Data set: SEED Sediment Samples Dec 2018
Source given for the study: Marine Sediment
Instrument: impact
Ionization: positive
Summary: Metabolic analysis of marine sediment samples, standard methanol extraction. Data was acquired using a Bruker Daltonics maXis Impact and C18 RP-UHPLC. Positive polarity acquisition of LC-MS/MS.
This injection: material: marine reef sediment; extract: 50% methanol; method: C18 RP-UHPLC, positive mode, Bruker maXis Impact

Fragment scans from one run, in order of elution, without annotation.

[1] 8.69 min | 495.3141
| m/z | rel. int. |
|---|---|
| 495.3142 | 999 |
| 90.9731 | 16 |
| 184.8862 | 14 |
| 311.2895 | 14 |
| 158.9595 | 13 |
| 226.9473 | 12 |
| 242.8435 | 11 |
| 493.2145 | 9 |

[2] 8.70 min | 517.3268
| m/z | rel. int. |
|---|---|
| 517.3277 | 999 |
| 200.9465 | 27 |
| 184.8866 | 23 |
| 252.8775 | 21 |

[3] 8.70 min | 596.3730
| m/z | rel. int. |
|---|---|
| 596.3730 | 999 |
| 200.9496 | 79 |
| 593.8585 | 16 |
| 158.9641 | 12 |
| 337.3067 | 12 |
| 312.3266 | 11 |
| 495.3174 | 11 |
| 226.9488 | 10 |
| 593.3668 | 10 |

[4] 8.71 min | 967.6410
| m/z | rel. int. |
|---|---|
| 967.6413 | 999 |
| 226.9466 | 11 |
| 556.8558 | 8 |
| 311.2911 | 8 |
| 352.9082 | 6 |
| 965.6113 | 6 |

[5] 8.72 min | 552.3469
| m/z | rel. int. |
|---|---|
| 552.3465 | 999 |
| 550.6213 | 20 |
| 337.3032 | 17 |
| 549.4009 | 7 |
| 218.9131 | 5 |
| 338.3062 | 5 |

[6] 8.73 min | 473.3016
| m/z | rel. int. |
|---|---|
| 473.2991 | 999 |
| 200.9487 | 259 |
| 471.3680 | 61 |

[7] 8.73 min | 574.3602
| m/z | rel. int. |
|---|---|
| 574.3615 | 999 |
| 200.9480 | 29 |
| 184.8824 | 21 |
| 473.3082 | 19 |
| 242.8438 | 18 |
| 571.3862 | 16 |
| 419.7352 | 16 |

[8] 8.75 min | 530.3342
| m/z | rel. int. |
|---|---|
| 530.3336 | 999 |
| 200.9478 | 17 |
| 337.3005 | 14 |
| 158.9609 | 6 |

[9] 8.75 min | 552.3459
| m/z | rel. int. |
|---|---|
| 552.3449 | 999 |
| 550.6185 | 159 |
| 218.9135 | 31 |

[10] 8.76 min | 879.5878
| m/z | rel. int. |
|---|---|
| 879.5883 | 999 |
| 226.9455 | 23 |
| 200.9456 | 14 |
| 336.9205 | 10 |
| 877.5732 | 7 |
| 158.9627 | 6 |
| 410.8556 | 5 |
| 404.9048 | 5 |
| 877.5223 | 5 |
| 472.8912 | 5 |

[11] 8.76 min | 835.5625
| m/z | rel. int. |
|---|---|
| 835.5627 | 999 |
| 833.5453 | 48 |

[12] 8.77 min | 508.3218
| m/z | rel. int. |
|---|---|
| 508.3204 | 999 |

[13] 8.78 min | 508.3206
| m/z | rel. int. |
|---|---|
| 508.3203 | 999 |
| 184.8837 | 12 |

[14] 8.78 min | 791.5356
| m/z | rel. int. |
|---|---|
| 791.5362 | 999 |
| 789.5206 | 27 |

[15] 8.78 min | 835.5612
| m/z | rel. int. |
|---|---|
| 835.5622 | 999 |
| 226.9474 | 66 |
| 833.5467 | 47 |
| 158.9597 | 20 |
| 813.1465 | 12 |
| 307.2581 | 10 |
| 813.5092 | 10 |
| 200.9481 | 9 |
| 430.9093 | 9 |
| 362.9194 | 9 |
| 793.4555 | 8 |
| 90.9739 | 8 |

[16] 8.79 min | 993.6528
| m/z | rel. int. |
|---|---|
| 993.6508 | 999 |
| 226.9465 | 116 |
| 158.9610 | 53 |
| 514.8942 | 33 |
| 446.8928 | 30 |
| 200.9489 | 29 |
| 90.9760 | 20 |
| 320.8546 | 20 |
| 310.9189 | 19 |
| 991.6421 | 18 |
| 791.5472 | 17 |

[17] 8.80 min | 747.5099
| m/z | rel. int. |
|---|---|
| 747.5099 | 999 |
| 200.9483 | 9 |

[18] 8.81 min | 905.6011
| m/z | rel. int. |
|---|---|
| 905.6015 | 999 |
| 903.5826 | 8 |
| 226.9468 | 8 |

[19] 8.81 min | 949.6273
| m/z | rel. int. |
|---|---|
| 949.6276 | 999 |
| 226.9460 | 36 |
| 336.9210 | 32 |
| 158.9599 | 22 |
| 947.6083 | 20 |
| 404.9020 | 19 |
| 472.8955 | 15 |
| 369.2421 | 13 |
| 925.8962 | 13 |
| 227.9547 | 9 |

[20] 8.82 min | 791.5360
| m/z | rel. int. |
|---|---|
| 791.5363 | 999 |
| 789.5154 | 473 |
| 200.9481 | 197 |
| 226.9458 | 179 |
| 769.1296 | 175 |
| 788.4846 | 148 |
| 768.7944 | 126 |
| 769.4614 | 97 |
| 788.9943 | 73 |
| 158.9577 | 62 |
| 307.2575 | 60 |
| 773.4789 | 52 |
| 754.9811 | 50 |
| 789.1321 | 48 |

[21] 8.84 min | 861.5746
| m/z | rel. int. |
|---|---|
| 861.5762 | 999 |
| 859.5552 | 8 |
| 837.8495 | 5 |
| 226.9466 | 5 |

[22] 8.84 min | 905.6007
| m/z | rel. int. |
|---|---|
| 905.5973 | 999 |
| 226.9476 | 303 |
| 158.9595 | 115 |
| 430.9057 | 70 |
| 903.5798 | 64 |
| 362.9197 | 60 |
| 857.1859 | 48 |
| 882.1929 | 45 |
| 310.9193 | 43 |
| 881.8663 | 42 |
| 232.8994 | 35 |
| 881.5319 | 35 |
| 200.9441 | 35 |
| 902.5643 | 35 |

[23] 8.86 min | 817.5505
| m/z | rel. int. |
|---|---|
| 817.5507 | 999 |
| 793.4756 | 8 |
| 794.1442 | 8 |
| 793.8051 | 6 |
| 226.9470 | 6 |
| 815.5355 | 6 |

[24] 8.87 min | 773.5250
| m/z | rel. int. |
|---|---|
| 773.5248 | 999 |
| 771.5063 | 6 |
| 226.9461 | 6 |

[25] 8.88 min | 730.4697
| m/z | rel. int. |
|---|---|
| 728.4547 | 999 |
| 307.2575 | 642 |

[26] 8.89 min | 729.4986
| m/z | rel. int. |
|---|---|
| 729.4982 | 999 |
| 710.4357 | 5 |

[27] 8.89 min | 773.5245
| m/z | rel. int. |
|---|---|
| 773.5245 | 999 |
| 226.9476 | 33 |
| 769.7983 | 14 |
| 771.5107 | 12 |
| 754.4600 | 12 |
| 749.7994 | 11 |
| 754.1182 | 10 |
| 749.4464 | 10 |
| 742.4646 | 9 |
| 329.2313 | 9 |
| 770.1365 | 9 |
| 708.9623 | 9 |
| 742.9614 | 7 |
| 307.2567 | 7 |

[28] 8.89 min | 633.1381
| m/z | rel. int. |
|---|---|
| 633.1364 | 999 |
| 226.9459 | 121 |
| 158.9612 | 89 |
| 294.8581 | 41 |
| 329.2330 | 34 |
| 362.8418 | 27 |
| 631.4628 | 21 |
| 362.9171 | 19 |
| 283.2674 | 18 |
| 631.3988 | 18 |
| 184.8844 | 16 |

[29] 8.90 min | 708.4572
| m/z | rel. int. |
|---|---|
| 708.4594 | 999 |
| 337.3015 | 194 |
| 338.3088 | 78 |
| 226.9461 | 69 |
| 200.9480 | 66 |
| 705.4372 | 61 |
| 706.4338 | 51 |
| 706.9439 | 50 |
| 242.8413 | 38 |
| 695.9175 | 35 |
| 123.1169 | 32 |
| 685.4132 | 32 |
| 133.0815 | 31 |
| 642.4078 | 31 |

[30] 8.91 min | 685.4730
| m/z | rel. int. |
|---|---|
| 685.4731 | 999 |
| 216.9187 | 8 |
| 226.9438 | 5 |
